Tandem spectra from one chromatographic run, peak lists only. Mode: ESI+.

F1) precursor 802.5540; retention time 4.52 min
strong (>30%): 784.5589 802.5632
medium (5-30%): 184.0721
weak (<5%): 185.0765 360.3219 464.3550 465.3511 625.5081 643.4997 643.5270 643.5471 661.4930 741.4409 766.5419 766.5661

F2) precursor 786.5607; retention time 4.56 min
strong (>30%): 768.5536 786.5541
medium (5-30%): 184.0730 311.2579 361.2758
weak (<5%): 309.2440 337.2724 363.2895 396.3920 597.4877 627.4916 643.5159 645.5303 768.5953 769.4835 769.5164

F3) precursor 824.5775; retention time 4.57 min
strong (>30%): 806.5671 824.5752
medium (5-30%): 184.0727 427.0117 547.4715 764.3394
weak (<5%): 445.0299 486.9586 487.0310 641.4837 665.5250 683.5215 807.4933 807.5229

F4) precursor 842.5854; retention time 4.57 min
strong (>30%): 842.5828
medium (5-30%): 184.0746 824.5854
weak (<5%): 125.0017 506.2202 522.3558 670.4359 672.4510 683.5190 700.4523 806.5284 806.5714 824.5312 839.9457

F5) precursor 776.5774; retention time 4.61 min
strong (>30%): 758.5667 776.5773
medium (5-30%): 184.0731
weak (<5%): 185.0769 439.2816

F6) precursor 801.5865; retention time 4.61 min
strong (>30%): 783.5650 801.5766
medium (5-30%): 184.0724 642.5117
weak (<5%): 185.0761 741.6302

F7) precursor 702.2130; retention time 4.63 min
strong (>30%): 341.0176 355.0703 371.1010 429.0883 445.1204 702.2122
medium (5-30%): 223.0640 266.9986 281.0508 297.0789 667.1701
weak (<5%): 73.0476 149.0442 207.0331 221.0829 299.0603 315.0931 359.0212 364.3444 415.0330 519.1335 685.1696

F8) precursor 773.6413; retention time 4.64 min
strong (>30%): 184.0731 436.3089 755.5391
medium (5-30%): 185.0762 376.2890 419.3174
weak (<5%): 435.3441 614.4833

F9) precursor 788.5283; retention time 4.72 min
strong (>30%): 184.0730 647.5030 770.5663
medium (5-30%): 311.2573 337.2746 363.2862 629.4944 771.5064
weak (<5%): 185.0823 339.2939 360.3180 365.2581 603.5361 753.5220 768.1202 770.5056 771.5402 786.0476

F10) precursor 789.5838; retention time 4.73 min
strong (>30%): 789.5840
medium (5-30%): 184.0738 648.5073 771.5675
weak (<5%): 185.0739 311.2629 312.2585 337.2711 338.2835 363.2845 364.2936 401.2068 452.3713 595.2123 595.2311 604.5363 647.5070 648.5283 754.5180 770.5551 772.5318 787.0526

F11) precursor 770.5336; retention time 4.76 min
strong (>30%): 770.5311
medium (5-30%): 587.4647 711.4562
weak (<5%): 184.0733 611.4969 752.5247 768.0897

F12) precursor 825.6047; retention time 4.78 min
strong (>30%): 807.5709
medium (5-30%): 184.0731 642.5156 766.5054
weak (<5%): 185.0777

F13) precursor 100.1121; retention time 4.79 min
strong (>30%): 55.0569 83.0870 100.1141
weak (<5%): 53.0423

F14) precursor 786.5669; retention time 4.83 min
strong (>30%): 768.5496 786.5648
medium (5-30%): 184.0724 597.4874
weak (<5%): 363.2903 769.5062

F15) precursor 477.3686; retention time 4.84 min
strong (>30%): 59.0623 477.3634
medium (5-30%): 59.0834 195.0335 195.0431 460.3054

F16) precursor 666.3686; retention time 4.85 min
strong (>30%): 621.3097 666.3675
medium (5-30%): 184.0738 453.1293 509.1821 551.5011 565.2745
weak (<5%): 133.0804 279.1185 313.2745 433.1613 549.4795

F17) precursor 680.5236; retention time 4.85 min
strong (>30%): 184.0717 680.5181
medium (5-30%): 59.0619
weak (<5%): 60.0648 186.0739 356.9365 450.9872 620.3516 621.3004 627.2867 663.4651 678.1774

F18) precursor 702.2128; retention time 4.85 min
strong (>30%): 355.0706 371.1004 429.0857 445.1187 702.2156
medium (5-30%): 207.0341 223.0649 267.0014 281.0514 297.0840 341.0165 359.0280 519.1391 667.1559
weak (<5%): 147.0632 149.0472 225.0412 265.0204 315.0919 373.0782 415.0353 463.1316

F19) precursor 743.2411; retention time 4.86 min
strong (>30%): 725.4919 743.2471
medium (5-30%): 59.0635 339.2914 583.4834 584.4694 584.4940 602.5091 724.4923 725.4555
weak (<5%): 184.0730 204.1840 624.4507 725.5441

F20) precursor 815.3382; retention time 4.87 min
strong (>30%): 184.0737 195.0359 815.3442
medium (5-30%): 217.0143 313.2799 337.2727 338.2762 385.2662 389.2990 390.3049 427.0084 603.0185 603.0445 621.0328 621.4882 630.5758 683.5599 757.5374 797.0543 797.5059 797.5524 798.5067

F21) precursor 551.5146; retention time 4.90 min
strong (>30%): 551.5122
medium (5-30%): 254.2426 271.2721 281.2927 282.2797 296.2583 324.2918 357.3568
weak (<5%): 195.0330 253.2656 295.2707 295.2818 299.3013 299.3130 323.3064 339.3556 341.3183 357.3495 413.3222 452.4308 471.3602 508.3680

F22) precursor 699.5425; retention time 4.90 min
strong (>30%): 184.0725 699.5391
weak (<5%): 124.9969 146.9831 516.4007 516.4331 640.4080 681.5123

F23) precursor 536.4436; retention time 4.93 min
strong (>30%): 536.4450
medium (5-30%): 104.1079 184.0732
weak (<5%): 100.1165 124.9961 147.0685 195.0453 281.0544 298.3019 399.0636 519.1364

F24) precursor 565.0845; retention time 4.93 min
strong (>30%): 371.0551
medium (5-30%): 195.0356 329.0074 565.0798
weak (<5%): 116.9678 268.9487 310.9943 353.0401

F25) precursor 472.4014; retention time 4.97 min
strong (>30%): 173.1172 339.2892 437.3546 437.3697
medium (5-30%): 135.1156 175.1374 201.1595 229.1812 311.2549 455.3369 455.3909
weak (<5%): 71.0866 99.0804 265.2457 412.0618

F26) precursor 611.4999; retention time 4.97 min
strong (>30%): 297.2831 298.2864 314.3086 315.3094 611.4965
medium (5-30%): 59.0623 195.0334 265.2560 314.2575 355.0737 356.0864
weak (<5%): 195.0514 266.9966 356.0677 371.0561

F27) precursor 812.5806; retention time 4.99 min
strong (>30%): 794.5669 812.5688
medium (5-30%): 184.0727 313.2749 337.2738 385.2746 387.2864 627.5267 777.5134
weak (<5%): 311.2589 361.2725 389.3112 623.4957 627.5728 629.5030 759.4827 777.4899 795.4924 795.5214 795.5532

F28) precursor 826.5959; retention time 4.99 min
strong (>30%): 808.5847 826.5904
medium (5-30%): 184.0729 549.4905
weak (<5%): 641.5117 643.5171 767.5145

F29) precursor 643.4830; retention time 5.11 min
strong (>30%): 643.4841
medium (5-30%): 59.0634 455.3671 567.4149 585.4265 634.8951
weak (<5%): 89.0583 133.0850 177.1119 191.1538 195.0340 226.2218 253.0861 255.0023 378.3340 449.0329 449.3694 598.4859 608.5026 626.3909 635.4039 641.3715

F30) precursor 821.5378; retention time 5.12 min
strong (>30%): 339.2916 821.5464
medium (5-30%): 385.2773 638.4827 762.4749
weak (<5%): 184.0727 185.0805 195.0353 361.2682 387.3057 475.4295 627.4736 637.4803 638.4963 649.5167 680.4905 761.4700 762.5080 763.5568 785.4960 803.5203 803.5404

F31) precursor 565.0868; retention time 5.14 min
strong (>30%): 195.0343 371.0545
medium (5-30%): 310.9974 329.0064 565.0823
weak (<5%): 116.9678 268.9493 353.0422

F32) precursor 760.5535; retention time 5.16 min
strong (>30%): 184.0733 601.5195 702.5057 742.5379
medium (5-30%): 575.5031 619.5248

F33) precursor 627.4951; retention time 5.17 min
strong (>30%): 195.0354 627.5013
medium (5-30%): 59.0631 116.9688 317.2092
weak (<5%): 237.0796

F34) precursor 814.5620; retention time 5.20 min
strong (>30%): 339.2889 361.2734 797.5306 814.5666
medium (5-30%): 184.0713 337.2744 363.2883 779.5253 796.5795
weak (<5%): 625.5197 761.5063

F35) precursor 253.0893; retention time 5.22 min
strong (>30%): 59.0626 116.9678 195.0364
medium (5-30%): 134.9795 253.0912
weak (<5%): 88.9376 114.9527 152.9894

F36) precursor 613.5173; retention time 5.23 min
strong (>30%): 613.5135
medium (5-30%): 59.0616 195.0366 578.5314
weak (<5%): 73.0479 116.9698 184.0815 419.3843 488.0660 550.5216 560.4691 578.1903

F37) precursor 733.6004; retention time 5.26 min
strong (>30%): 184.0734 675.5425
weak (<5%): 592.5073

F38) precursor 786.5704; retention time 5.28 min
strong (>30%): 184.0731 728.5218 768.5545 786.5693
medium (5-30%): 601.5111
weak (<5%): 599.5007 600.5039 627.5262

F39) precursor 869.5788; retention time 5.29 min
strong (>30%): 675.5428
medium (5-30%): 184.0728 869.5675

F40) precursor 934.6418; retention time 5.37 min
strong (>30%): 934.6404
medium (5-30%): 415.1767 471.2366 527.3007 581.2387 637.3041 675.3542 693.3661 731.4174 749.4251 805.4857
weak (<5%): 563.2324 583.3622 619.2874 639.4261 740.5159 787.4826 843.5473 858.6053 861.5437 899.6074 917.6117

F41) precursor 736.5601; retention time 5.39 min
strong (>30%): 678.5059 736.5495
medium (5-30%): 184.0730
weak (<5%): 595.4722

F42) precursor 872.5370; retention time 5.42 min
strong (>30%): 678.5057 872.5406
medium (5-30%): 184.0730

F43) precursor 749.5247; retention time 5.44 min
strong (>30%): 184.0741 564.5056
medium (5-30%): 185.0775 195.0349 313.2726 339.2918 540.4691 563.5107 577.5085 608.4818 691.5229 723.5380
weak (<5%): 86.0985 540.5201 664.4697

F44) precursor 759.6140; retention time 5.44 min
strong (>30%): 701.5591
medium (5-30%): 184.0736
weak (<5%): 699.5428

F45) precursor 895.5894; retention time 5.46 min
strong (>30%): 701.5579
medium (5-30%): 184.0734 895.5911
weak (<5%): 701.4893

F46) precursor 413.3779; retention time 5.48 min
strong (>30%): 232.9815 293.0022 413.3778
medium (5-30%): 59.0619 146.8738 148.8869 217.0155 250.9939 293.1755 311.0151 353.0610 355.3345 395.3666
weak (<5%): 100.1163 173.1308 175.1470 195.0387 219.0224 291.1617 299.2688 301.1399 313.2855

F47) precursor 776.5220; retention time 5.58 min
strong (>30%): 184.0727 355.0704 371.1011
medium (5-30%): 223.0639 266.9997 281.0532 297.0809 339.2894 340.2949 341.0187 429.0908 445.1199 503.1097 519.1407 522.3557 593.4530 717.4502 741.1911 758.5677 774.1025
weak (<5%): 185.0779 571.4700

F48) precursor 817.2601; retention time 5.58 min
strong (>30%): 339.2895 340.2937 363.2908 364.2933 800.5655 817.2599
medium (5-30%): 59.0638 184.0736 271.2400 521.4602 628.5400 758.5709 764.5338 782.5410 799.5656
weak (<5%): 206.2044 717.5107 757.5139 758.4543 759.5624 764.5689 781.5403

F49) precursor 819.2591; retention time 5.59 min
strong (>30%): 819.2596
medium (5-30%): 59.0623 184.0766 339.2951 340.2947 341.2896 363.2878 364.2790 366.3027 704.5129 721.9846 722.0241 760.6013 761.5835 761.6036 801.5684 801.6003 802.5584
weak (<5%): 195.0368 340.2797 761.5572 788.5276

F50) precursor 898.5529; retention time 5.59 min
strong (>30%): 704.5216
medium (5-30%): 184.0728 898.5525

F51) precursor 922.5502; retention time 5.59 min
strong (>30%): 728.5222
medium (5-30%): 184.0724 922.5500
weak (<5%): 645.5507 704.5242

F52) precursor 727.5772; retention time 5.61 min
strong (>30%): 184.0731 544.4398 668.4315
medium (5-30%): 146.9817 522.4597 543.4388 667.4340
weak (<5%): 521.4535 704.5297 725.1932

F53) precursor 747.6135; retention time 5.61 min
strong (>30%): 184.0735 689.5578

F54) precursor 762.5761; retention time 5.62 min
strong (>30%): 704.5204
medium (5-30%): 184.0733 762.5758

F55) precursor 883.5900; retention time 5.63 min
strong (>30%): 689.5589
medium (5-30%): 184.0732 283.0193 623.5036
weak (<5%): 601.5143

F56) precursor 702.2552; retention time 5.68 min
strong (>30%): 184.0733
medium (5-30%): 185.0762
weak (<5%): 124.9994 684.5457

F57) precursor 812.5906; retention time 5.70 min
strong (>30%): 627.5334 754.5390
medium (5-30%): 184.0725
weak (<5%): 794.5761

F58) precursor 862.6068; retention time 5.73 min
strong (>30%): 804.5549
medium (5-30%): 184.0721 862.6081
weak (<5%): 602.5222

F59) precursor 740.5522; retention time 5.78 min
strong (>30%): 551.5017
medium (5-30%): 184.0738 557.4463 599.5086 681.4473 723.5165 730.5333 731.5433 732.5457 733.5438
weak (<5%): 146.9814 313.2725 535.4697 549.7371

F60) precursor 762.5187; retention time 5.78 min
strong (>30%): 577.5194 621.4879 762.5153
medium (5-30%): 704.5219
weak (<5%): 184.0739

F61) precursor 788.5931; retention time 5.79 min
strong (>30%): 730.5375
medium (5-30%): 184.0742 603.5316 788.5897
weak (<5%): 770.5673

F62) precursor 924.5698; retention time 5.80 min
strong (>30%): 730.5353
medium (5-30%): 184.0740 924.5643

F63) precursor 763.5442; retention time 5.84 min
strong (>30%): 578.5237 622.4929
medium (5-30%): 577.5208 621.4860 705.5288
weak (<5%): 184.0739

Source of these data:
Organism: Homo sapiens
Material: cultured liver cells
Strain: Huh-7
Method: positive mode QTOF
Title: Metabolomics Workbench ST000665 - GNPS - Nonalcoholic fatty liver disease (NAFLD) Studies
